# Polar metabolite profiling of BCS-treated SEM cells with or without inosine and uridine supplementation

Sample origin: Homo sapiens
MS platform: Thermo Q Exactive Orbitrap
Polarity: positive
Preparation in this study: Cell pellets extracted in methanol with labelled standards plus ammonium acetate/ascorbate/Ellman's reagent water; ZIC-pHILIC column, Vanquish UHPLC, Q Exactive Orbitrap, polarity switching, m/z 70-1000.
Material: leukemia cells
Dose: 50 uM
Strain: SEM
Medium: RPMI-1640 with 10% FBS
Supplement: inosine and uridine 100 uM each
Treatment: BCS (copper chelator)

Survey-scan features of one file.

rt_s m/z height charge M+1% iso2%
218 214.090 1.5e5 - - -
218 138.055 1.0e5 - - -
218 793.555 8.5e4 - - -
219 239.175 7.1e5 - - -
219 71.939 3.0e5 - - -
219 241.154 2.7e5 - - -
219 413.790 2.1e5 - - -
219 156.065 1.5e5 - - -
219 139.050 1.5e5 - - -
219 206.083 1.4e5 - - -
219 418.947 7.0e4 - - -
220 172.060 4.0e5 - - -
220 829.529 1.4e5 1 67 -
220 164.143 1.4e5 - - -
220 447.346 9.4e4 - - -
221 904.589 1.2e5 - - -
223 162.076 5.5e5 - - -
223 101.071 1.8e5 - - -
223 112.087 1.7e5 - - -
223 210.134 1.3e5 - - -
223 88.112 1.3e5 - - -
223 240.178 1.3e5 - - -
223 627.533 1.3e5 - - -
223 702.538 9.3e4 - - -
223 793.592 9.0e4 - - -
224 150.112 4.3e5 - - -
224 241.027 1.9e5 - - -
224 155.045 1.4e5 - - -
224 312.325 1.0e5 - - -
224 125.090 9.9e4 - - -
224 179.064 9.4e4 - - -
224 362.156 9.2e4 - - -
224 84.044 8.4e4 - - -
224 251.046 8.4e4 - - -
225 281.099 1.5e5 - - -
225 81.045 1.3e5 - - -
225 138.055 1.0e5 - - -
225 86.060 1.0e5 - - -
225 277.199 8.3e4 - - -
226 90.108 2.4e5 - - -
226 90.547 1.2e5 - - -
226 146.117 1.0e5 - - -
226 141.066 7.6e4 - - -
227 370.278 1.2e5 - - -
227 176.105 1.2e5 - - -
227 343.188 8.7e4 - - -
228 111.081 3.5e5 - - -
228 604.058 1.4e5 - - -
228 116.070 9.2e4 - - -
228 397.981 7.6e4 - - -
229 270.060 4.0e5 - - -
229 158.117 2.2e5 - - -
229 137.059 1.7e5 - - -
229 178.159 1.7e5 - - -
229 760.960 1.4e5 - - -
229 186.222 1.3e5 - - -
229 74.060 1.3e5 - - -
229 465.286 9.8e4 - - -
231 121.084 4.4e5 - - -
231 158.090 1.7e5 - - -
231 800.614 1.5e5 - - -
231 695.423 1.4e5 - - -
231 199.116 1.2e5 - - -
231 651.398 1.2e5 - - -
231 184.006 1.1e5 - - -
231 537.192 1.0e5 - - -
231 152.107 1.0e5 - - -
231 336.023 8.8e4 - - -
231 246.170 8.6e4 - - -
231 751.544 8.3e4 - - -
231 174.107 8.2e4 - - -
231 354.248 7.9e4 - - -
232 364.989 3.9e5 - - -
232 367.004 3.4e5 - - -
232 118.065 2.3e5 - - -
232 612.999 2.0e5 - - -
232 337.031 1.9e5 - - -
232 540.330 1.3e5 - - -
232 824.484 1.3e5 - - -
232 103.054 1.2e5 - - -
232 140.082 1.2e5 - - -
232 693.408 1.2e5 - - -
232 240.152 1.2e5 - - -
232 171.103 1.1e5 - - -
233 354.336 8.1e5 - - -
233 648.379 6.3e5 1 28 -
233 604.353 5.1e5 - - -
233 736.431 3.3e5 1 37 -
233 482.404 2.3e5 - - -
233 652.410 2.0e5 - - -
233 131.049 1.4e5 - - -
233 240.161 1.4e5 - - -
233 87.623 1.4e5 - - -
233 696.436 1.2e5 - - -
233 717.437 1.1e5 - - -
233 725.528 9.8e4 - - -
233 798.596 9.7e4 - - -
233 190.086 9.0e4 - - -
233 372.347 8.8e4 - - -
233 267.083 6.9e4 - - -
234 178.118 9.8e4 - - -
234 165.048 6.8e4 - - -
235 87.399 1.2e5 - - -
235 128.107 9.6e4 - - -
235 533.387 8.8e4 - - -
235 340.348 8.1e4 - - -
236 420.318 1.0e5 - - -
236 730.571 9.9e4 - - -
236 795.570 6.7e4 - - -
238 174.076 9.3e4 - - -
238 116.070 8.0e4 - - -
238 157.170 7.9e4 - - -
239 414.058 1.8e5 - - -
239 115.069 1.2e5 - - -
240 72.050 1.0e5 - - -
241 290.058 4.9e5 - - -
241 90.108 3.0e5 - - -
241 572.085 1.8e5 - - -
241 90.218 1.3e5 - - -
241 548.504 1.2e5 - - -
241 337.031 1.1e5 - - -
241 123.080 1.0e5 - - -
241 152.034 9.1e4 - - -
241 180.175 8.5e4 - - -
241 90.217 7.9e4 - - -
241 350.156 7.3e4 - - -
242 129.108 1.3e5 - - -
242 353.324 1.1e5 - - -
242 228.232 8.8e4 - - -
242 163.112 8.4e4 - - -
242 322.294 7.3e4 - - -
242 256.227 7.3e4 - - -
243 354.336 7.9e5 - - -
243 474.009 7.8e5 - - -
243 73.076 6.6e5 - - -
243 680.478 6.6e5 1 43 -
243 112.087 5.5e5 - - -
243 253.104 5.2e5 - - -
243 83.060 4.2e5 - - -
243 140.082 4.0e5 - - -
243 414.238 3.5e5 - - -
243 407.000 3.5e5 - - -
243 377.165 3.4e5 - - -
243 741.477 2.7e5 - - -
243 170.092 2.5e5 - - -
243 141.066 2.1e5 - - -
243 125.071 1.9e5 - - -
243 209.102 1.8e5 - - -
243 526.432 1.6e5 - - -
243 167.093 1.2e5 - - -
243 433.330 1.1e5 - - -
243 350.304 1.1e5 - - -
243 752.513 1.0e5 - - -
243 216.196 1.0e5 - - -
243 414.782 1.0e5 - - -
243 305.268 1.0e5 - - -
243 190.107 9.5e4 - - -
243 830.904 9.4e4 - - -
243 213.123 9.3e4 - - -
243 260.185 9.0e4 - - -
243 269.211 9.0e4 - - -
243 400.304 8.9e4 - - -
243 428.248 8.6e4 - - -
243 171.103 8.0e4 - - -
244 90.547 1.2e5 - - -
244 261.130 9.4e4 - - -
246 176.121 9.2e4 - - -
246 833.587 8.9e4 - - -
246 113.034 7.9e4 - - -
247 175.144 3.0e5 - - -
247 174.185 1.0e5 - - -
247 418.947 7.1e4 - - -
247 183.102 5.8e4 - - -
248 84.508 1.5e5 - - -
248 447.346 8.3e4 - - -
248 114.091 7.9e4 - - -
248 350.326 7.3e4 - - -
249 414.228 5.8e5 1 22 -
249 201.087 2.5e5 - - -
249 141.138 2.4e5 - - -
249 281.139 1.5e5 - - -
249 414.083 9.9e4 - - -
249 716.556 9.4e4 - - -
249 297.134 8.5e4 - - -
249 368.425 7.9e4 - - -
249 156.102 6.3e4 - - -
250 205.071 1.2e5 - - -
251 816.643 7.8e4 - - -
251 702.538 7.3e4 - - -
252 413.775 4.6e5 - - -
252 90.547 1.2e5 - - -
252 343.113 8.7e4 - - -
252 171.076 7.8e4 - - -
252 719.540 7.7e4 - - -
252 461.207 7.2e4 - - -
252 418.975 7.1e4 - - -
252 355.004 6.9e4 - - -
254 144.102 1.3e5 - - -
254 158.117 9.3e4 - - -
254 308.279 5.4e4 - - -
255 128.034 8.9e4 - - -
255 267.084 8.2e4 - - -
255 206.102 5.4e4 - - -
256 83.060 5.1e5 - - -
256 217.070 1.3e5 - - -
256 414.099 8.3e4 - - -
256 116.070 5.9e4 - - -
256 160.097 5.2e4 - - -
257 71.939 2.0e5 - - -
257 419.000 1.3e5 - - -
257 123.080 9.1e4 - - -
257 294.115 8.3e4 - - -
257 447.346 8.3e4 - - -
257 152.071 7.5e4 - - -
257 167.081 7.2e4 - - -
257 126.055 5.3e4 - - -
258 270.315 1.9e5 - - -
258 818.928 1.4e5 - - -
258 147.080 1.1e5 - - -
258 123.055 9.8e4 - - -
258 231.097 8.6e4 - - -
258 621.438 8.4e4 - - -
258 414.787 8.3e4 - - -
258 738.445 7.7e4 - - -
258 351.009 7.5e4 - - -
258 153.091 7.2e4 - - -
258 237.164 6.3e4 - - -
258 93.021 5.3e4 - - -
258 240.196 5.2e4 - - -
259 414.233 6.0e5 - - -
259 435.938 1.3e5 - - -
259 206.066 8.9e4 - - -
259 155.107 8.8e4 - - -
259 792.553 7.6e4 - - -
259 830.905 7.4e4 - - -
259 584.355 7.3e4 - - -
259 506.256 6.8e4 - - -
261 124.087 6.1e5 - - -
261 142.063 1.1e5 - - -
261 87.399 8.6e4 - - -
261 839.631 7.7e4 - - -
261 297.134 7.7e4 - - -
261 725.529 7.6e4 - - -
261 142.086 7.3e4 - - -
261 567.063 6.6e4 - - -
261 271.319 6.2e4 - - -
262 138.043 1.2e5 - - -
262 280.162 1.0e5 - - -
263 87.623 9.2e4 - - -
263 213.160 8.9e4 - - -
263 256.227 6.3e4 - - -
263 184.133 6.1e4 - - -
264 544.033 2.4e5 - - -
264 707.539 1.2e5 - - -
264 606.368 8.6e4 - - -
264 87.734 5.5e4 - - -
265 413.789 3.3e5 - - -
265 414.979 3.1e5 - - -
265 413.951 3.0e5 - - -
265 414.984 2.6e5 - - -
265 415.972 1.7e5 - - -
265 368.264 1.1e5 - - -
265 169.086 6.5e4 - - -
265 156.029 5.5e4 - - -
266 309.126 5.3e4 - - -
267 414.228 6.5e5 - - -
267 71.939 1.8e5 - - -
267 413.910 1.5e5 - - -
267 256.263 9.9e4 - - -
267 395.970 9.2e4 - - -
267 736.431 7.3e4 - - -
267 400.304 6.4e4 - - -
267 72.044 5.9e4 - - -
269 396.979 4.1e5 - - -
269 266.088 1.5e5 - - -
269 791.623 1.2e5 - - -
269 719.463 1.0e5 - - -
269 175.148 9.9e4 - - -
269 123.100 9.8e4 - - -
269 254.211 8.7e4 - - -
269 301.048 8.5e4 - - -
269 404.308 8.1e4 - - -
269 283.037 7.6e4 - - -
269 785.502 7.5e4 - - -
269 267.083 7.3e4 - - -
269 337.329 6.8e4 - - -
269 129.066 6.7e4 - - -
269 322.294 6.4e4 - - -
270 414.042 6.7e5 - - -
270 379.971 5.1e5 - - -
270 814.972 2.3e5 - - -
270 144.175 1.9e5 - - -
270 810.037 1.5e5 - - -
270 310.310 1.0e5 - - -
270 520.333 1.0e5 - - -
270 87.399 8.3e4 - - -
270 203.062 7.8e4 - - -
270 335.105 7.4e4 - - -
270 184.006 6.4e4 - - -
270 290.240 6.3e4 - - -
270 90.330 5.6e4 - - -
271 158.190 2.2e5 - - -
271 142.050 1.7e5 - - -
271 403.233 8.3e4 - - -
271 171.076 8.3e4 - - -
271 773.586 8.0e4 - - -
271 628.883 6.9e4 - - -
271 658.509 6.0e4 - - -
272 315.174 1.0e5 - - -
272 705.579 6.7e4 - - -
273 255.043 3.9e5 - - -
273 413.951 3.1e5 - - -
273 414.066 2.4e5 - - -
273 716.433 1.3e5 - - -
273 521.083 1.0e5 - - -
273 256.227 9.3e4 - - -
273 241.027 8.9e4 - - -
273 752.514 7.9e4 - - -
273 149.064 7.4e4 - - -
273 681.482 7.2e4 - - -
273 184.060 6.0e4 - - -
273 120.044 5.0e4 - - -
274 71.939 1.6e5 - - -
274 103.039 1.2e5 - - -
274 350.156 7.7e4 - - -
274 139.050 7.5e4 - - -
274 798.632 5.7e4 - - -
274 202.493 4.9e4 - - -
275 413.782 6.6e5 1 18 -
275 103.500 3.8e5 - - -
275 90.108 3.8e5 - - -
275 350.985 2.3e5 - - -
275 810.055 1.8e5 - - -
275 418.947 9.9e4 - - -
275 407.000 9.1e4 - - -
275 444.033 8.7e4 - - -
275 103.751 8.6e4 - - -
275 150.104 7.7e4 - - -
277 89.995 3.7e5 - - -
277 430.001 3.4e5 - - -
277 380.964 2.8e5 - - -
277 395.994 1.9e5 - - -
277 413.023 1.1e5 - - -
277 260.076 9.1e4 - - -
277 354.120 6.7e4 - - -
278 813.973 6.5e5 - - -
278 414.222 5.0e5 - - -
278 417.996 4.9e5 - - -
278 672.408 1.2e5 - - -
278 90.218 1.2e5 - - -
278 217.118 6.9e4 - - -
278 180.175 6.1e4 - - -
279 584.356 1.0e5 - - -
279 697.450 9.1e4 - - -
279 175.148 8.0e4 - - -
279 814.685 6.9e4 - - -
279 171.141 6.0e4 - - -
281 414.050 3.1e5 - - -
281 362.973 1.0e5 - - -
281 123.080 9.4e4 - - -
281 155.045 8.1e4 - - -
281 90.219 6.8e4 - - -
281 284.294 5.7e4 - - -
282 398.976 1.5e5 - - -
282 628.382 1.0e5 - - -
282 608.385 7.4e4 - - -
282 168.065 6.4e4 - - -
282 290.240 5.9e4 - - -
282 144.138 5.8e4 - - -
284 173.128 1.5e5 - - -
284 118.081 1.5e5 - - -
284 132.096 1.3e5 - - -
284 650.395 1.2e5 - - -
284 340.348 8.4e4 - - -
285 228.232 8.0e4 - - -
285 230.066 7.3e4 - - -
286 415.096 3.0e5 - - -
286 108.044 2.1e5 - - -
286 275.076 1.6e5 - - -
286 188.092 9.6e4 - - -
286 276.071 9.5e4 - - -
286 254.107 8.9e4 - - -
286 335.105 7.8e4 - - -
287 118.082 2.3e5 - - -
287 228.098 1.8e5 - - -
287 118.121 1.3e5 - - -
287 133.099 1.2e5 - - -
287 476.306 1.2e5 - - -
287 537.192 9.7e4 - - -
287 186.113 9.5e4 - - -
287 738.446 8.7e4 - - -
287 362.157 8.4e4 - - -
287 215.066 7.5e4 - - -
288 185.092 6.2e5 - - -
288 528.074 5.8e5 1 28 -
288 162.076 4.6e5 - - -
288 535.091 2.8e5 - - -
288 186.076 2.5e5 - - -
288 301.048 2.0e5 - - -
288 231.097 1.8e5 - - -
